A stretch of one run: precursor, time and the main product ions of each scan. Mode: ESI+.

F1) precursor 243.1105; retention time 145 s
m/z  Abund
80.9839  85
83.9955  188
86.0483  256
98.9298  323
107.0287  212
108.0007  224
108.0370  86
116.9438  190
120.0394  145
123.0026  235
134.0218  174
136.0349  134
144.0444  120
147.0390  92
160.0410  103
164.0381  151
172.0421  98
174.0581  96
184.0451  124
186.0618  321
187.0695  182
195.0635  91
198.0625  111
199.0600  94
200.0782  184
201.0815  115
202.0565  84
214.0606  999
215.0624  139
216.0750  86
226.0622  89
227.0679  87
229.0851  419
231.0661  98
241.0784  138
241.1126  109

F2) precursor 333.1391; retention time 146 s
m/z  Abund
83.9958  192
107.0292  98
110.0180  182
120.0396  999
136.0389  153
137.0244  113
146.0237  93
148.0398  103
149.0267  194
162.0231  104
163.0051  635
166.0557  158
178.0470  94
186.0611  104
190.0567  98
194.0885  191
195.0584  298
195.0873  250
202.0594  138
220.0723  95
228.0757  115
231.0879  193
242.0923  172
243.0970  209
244.0737  121
244.1083  154
245.1075  125
259.0875  107
272.1114  103
274.0878  120
286.0890  113
288.1068  102
314.1219  143
316.1042  136
331.1194  328
331.1537  358

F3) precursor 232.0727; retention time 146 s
m/z  Abund
108.0020  191
120.0383  404
122.0194  291
132.0417  153
133.0141  149
134.0211  188
136.0376  138
144.0437  202
145.0374  138
146.0248  239
148.0403  247
158.0605  238
160.0428  436
161.0466  132
162.0571  222
172.0447  164
173.0509  181
174.0231  133
174.0599  272
176.0394  187
186.0610  360
187.0608  167
187.0915  151
188.0409  277
188.0777  243
190.0574  203
200.0421  243
204.0734  125
214.0585  263
215.0318  465
215.0653  387
216.0769  186
217.0491  235
230.0558  361
230.0941  895
232.0739  999

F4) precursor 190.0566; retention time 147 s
m/z  Abund
80.9845  70
94.0186  67
95.0032  150
104.0047  55
107.0290  303
108.0009  223
109.0077  78
115.0125  57
117.0157  102
118.0241  87
122.0194  98
125.0073  51
126.0147  114
130.0259  68
131.0331  82
132.0047  49
133.0136  291
134.0209  78
137.0214  82
144.0442  702
145.0488  124
146.0235  438
147.0316  338
148.0387  214
160.0422  127
161.0498  48
162.0582  150
165.0217  240
172.0438  157
173.0502  87
174.0239  49
175.0297  51
187.0690  90
188.0439  50
188.0777  999
190.0572  485

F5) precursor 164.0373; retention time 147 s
m/z  Abund
79.9993  108
88.9914  122
91.0079  175
93.0106  130
94.0183  156
95.9979  175
106.0207  229
107.0169  129
108.0016  191
108.0249  92
109.0089  102
117.0149  173
118.0240  207
120.0039  215
120.0395  119
121.0108  205
121.0355  318
122.0196  269
122.0428  533
123.0264  97
126.9873  259
132.0298  133
133.0140  182
133.0375  116
134.0210  993
135.0277  129
135.0541  134
136.0379  568
146.0248  564
146.0600  116
147.0307  277
147.0550  179
149.0127  132
162.0214  204
162.0586  149
164.0372  999

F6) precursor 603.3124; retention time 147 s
m/z  Abund
70.0127  36
130.0102  36
136.0370  108
147.0075  38
147.0404  145
163.0053  63
169.1014  103
195.0599  55
197.1003  210
227.0795  40
233.1047  65
244.1064  999
245.1086  145
261.1035  81
360.1785  50
407.1845  77
504.2410  64
600.2144  51
600.2612  31
601.2459  45
603.3107  233

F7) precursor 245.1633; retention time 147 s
m/z  Abund
80.9833  58
83.9956  121
86.0481  999
108.0009  112
120.0400  117
132.0622  90
134.0214  61
136.0368  101
144.0460  73
146.0240  56
146.0582  59
158.0607  135
159.0576  60
160.0415  105
162.0230  64
172.0451  84
174.0578  80
186.0605  268
187.0659  80
188.0399  68
198.0246  99
200.0445  57
200.0776  136
201.0748  117
202.0597  73
214.0592  471
215.0625  120
216.0729  57
226.0629  112
228.0764  96
229.0853  319
230.0572  69
230.0878  104
231.0673  68
243.0902  76
243.1243  56

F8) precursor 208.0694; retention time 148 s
m/z  Abund
94.0184  179
120.0376  170
121.0352  396
122.0196  999
122.0552  247
123.0261  140
133.0419  130
134.0205  249
134.0585  202
136.0381  338
137.0410  130
137.0581  184
146.0247  326
147.0312  191
147.0638  183
148.0397  302
148.0749  253
150.0215  134
150.0563  499
151.0270  218
152.0341  158
160.0420  306
162.0208  129
162.0570  451
163.0286  137
164.0736  185
165.0816  531
174.0595  176
178.0555  156
188.0411  188
189.0236  187
190.0948  259
206.0538  257
206.0910  316
206.1259  128
208.0707  798

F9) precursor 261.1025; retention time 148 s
m/z  Abund
86.0118  118
98.0500  105
98.9301  376
103.0107  142
108.0026  109
116.9435  246
120.0396  999
122.0197  141
136.0367  134
144.0433  209
148.0378  133
150.0560  175
152.0343  193
160.0415  167
170.0359  299
170.0643  164
172.0442  104
173.0459  101
174.0597  176
187.0610  102
187.0924  112
188.0785  152
189.0443  111
190.0573  135
198.0275  104
202.0565  166
215.0928  139
216.0747  174
218.0564  102
242.0956  96
243.0921  112
244.0731  168
244.1098  127
259.0876  161
259.1238  332
261.1041  236

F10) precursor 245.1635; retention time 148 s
m/z  Abund
83.9958  63
86.0481  999
87.0508  31
108.0009  85
120.0407  35
122.0199  58
132.0428  38
132.0630  52
133.0371  36
134.0220  31
136.0367  44
144.0439  32
150.0559  35
158.0634  45
160.0438  46
173.0475  35
174.0589  51
184.0445  37
186.0596  81
187.0668  58
188.0779  32
198.0264  51
200.0419  45
200.0791  44
201.0750  33
202.0584  52
214.0594  179
215.0614  41
226.0618  39
228.0771  38
229.0844  103
230.0553  36
230.0890  33
231.0662  57
243.0937  55
243.1267  33

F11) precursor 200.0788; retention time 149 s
m/z  Abund
79.0044  112
98.9299  59
103.0101  177
105.0007  40
105.0260  999
106.0297  75
116.9459  39
134.9593  31
200.0791  122

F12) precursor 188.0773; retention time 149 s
m/z  Abund
80.9839  80
91.0063  34
92.0036  38
94.0188  90
95.0031  77
107.0295  244
108.0023  31
109.0077  30
115.0126  45
117.0156  64
118.0244  59
122.0203  34
125.0081  40
130.0256  74
131.0331  68
132.0423  54
133.0135  90
134.0210  30
143.0359  29
144.0441  649
145.0504  113
146.0239  104
146.0588  32
147.0320  76
148.0373  34
158.0247  34
158.0619  53
159.0585  38
160.0415  107
160.0780  45
162.0581  45
172.0439  85
173.0495  62
174.0518  28
186.0619  50
188.0774  999

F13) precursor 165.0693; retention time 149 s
m/z  Abund
80.0010  41
88.9906  70
91.0066  55
92.9980  38
93.0080  32
94.0190  92
95.9981  53
104.0056  36
106.0209  42
107.0182  111
108.0248  207
109.0074  45
118.0238  31
120.0028  32
120.0393  71
121.0354  905
122.0195  99
122.0432  999
123.0484  81
124.0001  35
125.0321  44
126.0026  66
132.0299  127
134.0216  32
135.0055  49
135.0542  44
136.0384  90
146.0234  75
147.0569  109
148.0386  106
149.0704  40
150.0203  32
163.0896  105
165.0693  152

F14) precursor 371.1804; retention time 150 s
m/z  Abund
83.9957  39
86.0485  119
90.0074  31
116.9919  69
129.0262  46
132.0635  82
135.0064  162
137.0219  50
143.0820  63
144.9922  292
147.0405  46
149.0242  49
155.0464  83
163.0056  999
164.0086  71
177.0233  331
183.0458  35
189.0947  39
195.0586  80
197.1000  101
369.1411  41

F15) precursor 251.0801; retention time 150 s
m/z  Abund
118.0233  134
120.0394  110
132.0374  113
133.0360  144
136.0375  226
145.0394  198
146.0233  530
147.0099  159
148.0377  153
157.0434  113
159.0228  180
159.0549  138
160.0298  386
161.0371  999
162.0440  138
163.0057  179
164.0375  161
173.0391  566
174.0241  172
174.0592  118
178.0557  132
185.0405  335
187.0574  492
189.0342  136
190.0546  187
191.0399  159
192.0363  216
192.0720  136
203.0524  129
204.0754  219
205.0782  113
215.0568  365
234.0898  116
249.1062  156
249.1390  137
251.0831  152

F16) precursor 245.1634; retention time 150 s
m/z  Abund
79.9995  75
83.9959  192
86.0482  999
87.0519  71
95.9981  71
107.0298  59
108.0007  338
122.0202  381
122.0566  129
132.0637  73
134.0219  73
136.0376  75
144.0440  58
150.0569  114
158.0590  80
160.0418  110
162.0563  52
173.0530  73
174.0605  92
185.0478  51
186.0605  110
187.0679  85
199.0617  69
200.0456  57
200.0791  107
201.0779  92
202.0588  124
214.0596  214
226.0620  79
228.0774  65
229.0500  70
229.0856  152
230.0922  76
231.0642  126
243.0921  122
243.1256  52

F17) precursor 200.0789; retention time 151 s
m/z  Abund
79.0043  100
98.9304  68
103.0101  191
105.0013  33
105.0259  999
106.0296  65
116.9452  49
200.0795  130

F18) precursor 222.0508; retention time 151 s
m/z  Abund
108.0011  45
117.0154  33
120.0036  82
120.0397  61
121.0119  45
122.0197  149
130.0252  33
133.0139  585
134.0209  223
135.0266  35
144.0441  42
146.0237  117
147.0312  64
148.0037  89
148.0400  999
149.0127  33
149.0438  100
158.0260  196
159.0321  49
174.0587  44
176.0394  683
177.0418  66

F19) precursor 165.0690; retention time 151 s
m/z  Abund
79.9999  117
88.9902  104
91.0087  106
94.0183  156
95.9969  66
106.0201  91
107.0277  342
108.0252  234
109.0311  73
117.0177  91
120.0035  134
120.0395  147
121.0353  999
122.0208  197
122.0430  881
123.0279  89
123.0480  127
124.0355  67
125.0290  69
126.0033  69
132.0301  202
133.0375  238
134.0207  109
134.0429  77
135.0236  68
135.0552  103
136.0376  211
137.0418  84
145.0404  91
146.0241  133
147.0561  121
148.0393  146
149.0717  122
150.0176  95
163.0896  253
165.0699  205

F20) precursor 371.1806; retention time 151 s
m/z  Abund
83.9962  41
86.0486  103
114.0488  38
116.9928  83
132.0637  87
135.0085  34
136.0390  31
143.0814  64
144.9921  568
145.9955  58
147.0414  51
149.0249  98
155.0470  73
163.0056  212
177.0236  999
178.0267  119
183.0461  65
195.0595  44
197.1013  75
369.1399  34
369.1624  35

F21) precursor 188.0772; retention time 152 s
m/z  Abund
80.9838  53
91.0061  29
92.0015  26
94.0185  94
95.0032  117
107.0298  197
107.9999  31
115.0116  44
118.0234  34
119.0326  28
122.0200  118
125.0066  64
130.0255  63
131.0346  63
132.0422  140
133.0141  88
134.0200  36
134.0569  26
144.0443  566
145.0490  91
146.0236  78
146.0584  45
147.0317  115
148.0394  61
158.0627  55
159.0591  33
160.0418  118
160.0759  41
161.0490  128
162.0213  26
162.0585  86
172.0433  79
173.0513  105
174.0527  27
186.0634  56
188.0775  999

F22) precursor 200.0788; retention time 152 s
m/z  Abund
79.0048  120
98.9308  124
103.0100  148
105.0259  999
106.0287  76
116.9452  45
144.0442  32
156.0468  38
158.0594  34
160.0420  33
174.0605  32
184.0458  48
185.0469  32
187.0701  70
198.0646  56
200.0789  188

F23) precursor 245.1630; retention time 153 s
m/z  Abund
83.9959  722
86.0483  999
95.9995  220
108.0006  608
109.0083  190
120.0389  148
122.0200  285
122.0554  230
132.0633  152
134.0225  281
136.0379  329
137.0455  144
144.0442  169
148.0386  165
158.0616  286
160.0423  259
172.0451  232
173.0499  157
174.0598  200
186.0616  316
187.0652  310
188.0404  263
198.0614  169
199.0687  144
200.0771  316
201.0787  174
202.0594  281
214.0597  394
226.0630  225
228.0795  162
229.0494  588
229.0833  284
230.0552  315
230.0869  184
231.0657  162
243.0925  284

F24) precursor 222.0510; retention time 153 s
m/z  Abund
105.0255  66
108.0014  74
117.0150  74
120.0033  80
120.0390  97
122.0205  210
123.9988  107
133.0141  513
134.0214  276
134.0576  67
136.0374  66
144.0438  159
144.9932  77
146.0225  175
147.0302  78
148.0039  73
148.0399  999
149.0437  83
150.0192  74
158.0255  197
159.0344  70
160.0416  144
162.0208  63
162.0576  83
164.0354  121
164.0722  144
174.0599  219
175.0621  79
176.0401  611
176.0752  93
177.0431  101
177.0734  70
192.0387  75
202.0576  67
220.0700  126
220.1084  159

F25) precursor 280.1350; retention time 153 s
m/z  Abund
95.9985  33
98.9304  44
108.0013  56
116.9918  65
120.0401  108
121.0421  58
124.0468  66
136.0382  50
144.9921  427
145.9962  49
148.0405  62
149.0255  60
160.0405  39
162.0588  36
165.0686  41
166.0536  35
174.0601  30
176.0395  48
176.0755  39
177.0237  573
178.0263  74
190.0556  34
204.0732  53
205.0767  45
206.0308  151
221.0555  999
222.0589  117
232.0747  40
260.1098  33
278.0877  31
278.1163  83
278.1575  40

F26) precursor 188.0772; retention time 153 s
m/z  Abund
80.9836  37
94.0183  61
95.0031  72
105.0259  30
106.0225  31
107.0293  189
108.0008  32
108.0339  33
109.0089  30
117.0162  36
118.0243  32
122.0207  82
125.0086  54
130.0266  75
131.0328  57
132.0061  29
132.0422  80
133.0146  51
134.0585  32
144.0438  618
145.0487  149
146.0237  70
146.0588  58
147.0320  126
148.0392  65
158.0265  31
158.0633  38
159.0586  54
160.0422  77
160.0766  34
161.0485  55
162.0580  61
172.0433  101
173.0515  80
186.0624  37
188.0777  999

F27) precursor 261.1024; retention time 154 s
m/z  Abund
91.0069  142
95.9988  145
98.9306  428
107.0296  149
108.0009  235
114.0126  232
116.9447  186
120.0395  999
121.0428  239
134.0220  150
136.0373  520
144.0435  224
148.0397  250
150.0548  230
158.0641  206
160.0408  225
170.0360  484
172.0439  247
173.0504  172
174.0588  225
184.0444  139
186.0630  302
187.0657  320
188.0431  156
188.0763  259
200.0785  234
202.0577  264
214.0611  169
216.0745  393
218.0551  232
241.0737  150
244.0743  217
244.1056  402
259.0916  247
259.1278  578
261.1060  464

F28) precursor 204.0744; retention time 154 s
m/z  Abund
80.9842  281
94.0187  289
95.0025  210
108.0001  115
117.0159  139
118.0239  96
120.0399  118
122.0199  668
123.0272  211
130.0262  157
132.0411  204
133.0139  170
134.0223  256
136.0372  492
144.0443  132
145.0399  99
146.0243  263
147.0313  382
148.0397  246
158.0264  120
158.0616  114
159.0337  140
160.0413  892
161.0492  361
162.0576  245
174.0588  155
176.0392  221
176.0754  174
186.0625  139
187.0701  399
188.0410  120
188.0779  113
189.0470  99
202.0573  174
202.0949  548
204.0748  999

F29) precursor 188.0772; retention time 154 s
m/z  Abund
80.9836  24
92.0028  25
94.0182  64
95.0032  70
104.0063  26
107.0288  214
108.0000  35
115.0106  31
117.0154  34
122.0180  54
125.0060  45
130.0262  65
131.0335  53
132.0423  105
133.0137  87
134.0226  28
134.0594  46
144.0437  516
145.0479  108
146.0232  115
146.0600  51
147.0324  106
148.0401  60
158.0259  47
158.0618  37
159.0313  23
159.0600  40
160.0416  113
160.0792  63
161.0507  84
162.0570  61
172.0442  104
173.0516  85
174.0492  26
186.0602  46
188.0778  999

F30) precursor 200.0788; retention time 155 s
m/z  Abund
79.0050  142
80.9831  47
98.9297  305
103.0094  179
104.9999  59
105.0261  999
106.0282  85
107.0304  65
116.9445  89
120.0392  57
122.0197  46
130.0266  57
133.0149  64
134.9576  100
144.0444  92
146.0249  54
148.0374  47
154.0308  72
156.0437  58
157.0495  47
158.0556  51
159.0343  66
159.0618  50
160.0422  96
170.0280  49
172.0403  64
172.0775  52
173.0502  65
174.0609  96
183.0378  47
184.0471  73
185.0471  50
186.0581  92
187.0681  258
198.0619  95
200.0793  300

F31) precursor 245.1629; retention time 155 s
m/z  Abund
83.9963  116
86.0480  317
108.0007  274
116.9910  121
122.0196  999
123.0036  340
123.0243  110
124.9511  120
134.0222  552
136.0374  258
142.9651  164
144.0455  122
144.9936  180
146.0245  132
150.0570  108
158.0601  149
160.0424  153
172.0435  124
177.0229  165
184.0430  115
186.0608  192
187.0701  154
188.0425  180
197.0782  220
198.0619  122
199.0630  112
200.0415  140
201.0786  119
202.0590  169
214.0600  234
226.0606  120
228.0751  161
229.0502  200
229.0839  275
230.0563  152
243.0932  160

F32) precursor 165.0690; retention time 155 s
m/z  Abund
80.0005  88
88.9906  149
91.0070  79
92.0024  114
94.0182  175
103.0109  72
106.0212  65
107.0281  322
108.0256  179
109.0309  88
116.9913  64
119.0181  151
120.0392  173
121.0345  845
122.0202  64
122.0432  696
123.0243  72
123.0500  260
131.0241  83
132.0301  230
133.0372  999
134.0453  451
135.0071  69
135.0524  173
136.0381  97
136.0620  123
137.0693  123
138.0509  62
139.0489  66
145.0414  87
147.0556  210
148.0397  123
149.0723  449
150.0558  74
163.0898  124
165.0701  153

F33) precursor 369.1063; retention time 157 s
m/z  Abund
116.9918  109
144.9922  548
145.9959  63
149.0240  95
163.0054  31
177.0236  999
178.0273  122

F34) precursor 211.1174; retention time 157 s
m/z  Abund
70.0125  285
86.0479  313
98.0146  155
108.0010  38
110.0180  37
111.9938  37
114.0501  179
120.0400  77
121.0415  130
125.0264  38
126.0390  49
127.0463  41
135.0514  63
136.0383  42
136.0716  79
137.0313  72
137.0702  38
138.0904  367
147.0537  58
149.0702  64
150.0195  68
150.0795  48
153.0299  150
154.0392  999
155.0417  95
155.1203  152
161.0745  137
164.0369  46
164.0736  40
166.0924  44
181.1033  42
183.1191  286
185.0440  37
194.0875  58
209.1031  36
211.1182  436

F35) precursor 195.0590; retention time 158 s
m/z  Abund
83.0112  64
108.9965  35
110.0283  223
123.0023  132
138.0287  999
139.0323  58
193.0210  206
195.0593  304

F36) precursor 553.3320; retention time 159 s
m/z  Abund
70.0128  57
86.0482  35
144.9918  38
147.0410  219
163.0052  59
166.0645  68
169.1020  46
170.0864  134
177.0237  409
178.0269  37
183.1183  158
197.0999  50
211.1171  304
227.0774  45
229.1053  70
244.1065  999
245.1099  131
310.1966  43
343.1861  41
364.1718  32
550.2208  38
551.2164  50
551.2552  52
551.3265  83
553.3315  128

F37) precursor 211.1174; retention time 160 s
m/z  Abund
70.0127  560
71.9921  174
79.9996  61
86.0479  80
98.0141  141
114.0495  450
120.0392  62
121.0357  167
122.0435  125
123.9988  80
127.0475  59
135.0534  153
136.0614  462
137.0692  593
138.0899  577
139.0923  53
145.0404  117
146.0480  58
149.0710  194
150.0180  63
150.0793  69
151.0267  55
153.0318  86
154.0391  826
155.0415  65
155.1198  112
159.0586  113
160.0652  250
161.0732  88
163.0884  61
166.0900  165
175.0906  176
183.1183  301
193.1043  220
194.0896  96
211.1171  999

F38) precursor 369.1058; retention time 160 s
m/z  Abund
116.9920  79
144.9921  572
145.9959  68
149.0238  85
163.0048  39
177.0236  999
178.0268  112

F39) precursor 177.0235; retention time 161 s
m/z  Abund
80.9837  418
88.9910  904
106.0207  198
108.0011  235
109.0084  215
110.0173  483
116.9908  252
117.0161  249
118.0233  508
119.0298  174
120.0391  402
122.0196  275
130.0250  277
132.0416  259
133.0146  492
133.0376  183
133.9978  394
134.0218  629
135.0063  345
145.0401  524
146.0247  346
146.0481  194
147.0314  930
148.0386  852
149.0258  250
149.0719  217
150.0202  389
158.0274  186
159.0586  290
160.0411  336
160.0662  535
161.0489  285
162.0590  274
175.0603  190
175.0921  538
177.0244  999

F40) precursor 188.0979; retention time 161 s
m/z  Abund
79.0033  90
80.9841  78
86.0122  70
91.0084  84
94.0185  173
95.0035  116
107.0288  337
115.0110  87
117.0170  101
118.0238  534
119.0292  67
122.0207  310
130.0271  161
131.0347  101
132.0415  112
134.0208  89
134.0581  107
143.0351  112
144.0445  999
145.0494  176
146.0232  285
147.0314  277
148.0040  95
148.0403  169
158.0635  98
159.0577  126
160.0414  210
160.0792  87
161.0474  151
161.0805  75
162.0566  287
172.0436  132
173.0517  163
174.0460  67
175.0336  79
186.0619  100

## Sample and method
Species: Pseudomonas fluorescens
Acquired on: impact HD
Preparation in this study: Extraction with 50% methanol-water; UPLC with Kinetex 1.7 um C18 column (50x2.1 mm); Bruker Maxis Impact Q-TOF, ESI positive mode, MS/MS.
Study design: Bacterial strains (Paenibacillus peoriae, Pseudomonas fluorescens and an unknown Paenibacillus) were grown on ground coffee and sampled over a time course of 0 to 7 days. Coffee without inoculum serves as a matrix control.
Extract: 50% methanol in water
Material: ground coffee culture extract
Time: day 4
Data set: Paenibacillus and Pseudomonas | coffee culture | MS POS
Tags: Coffee, Microbial culture
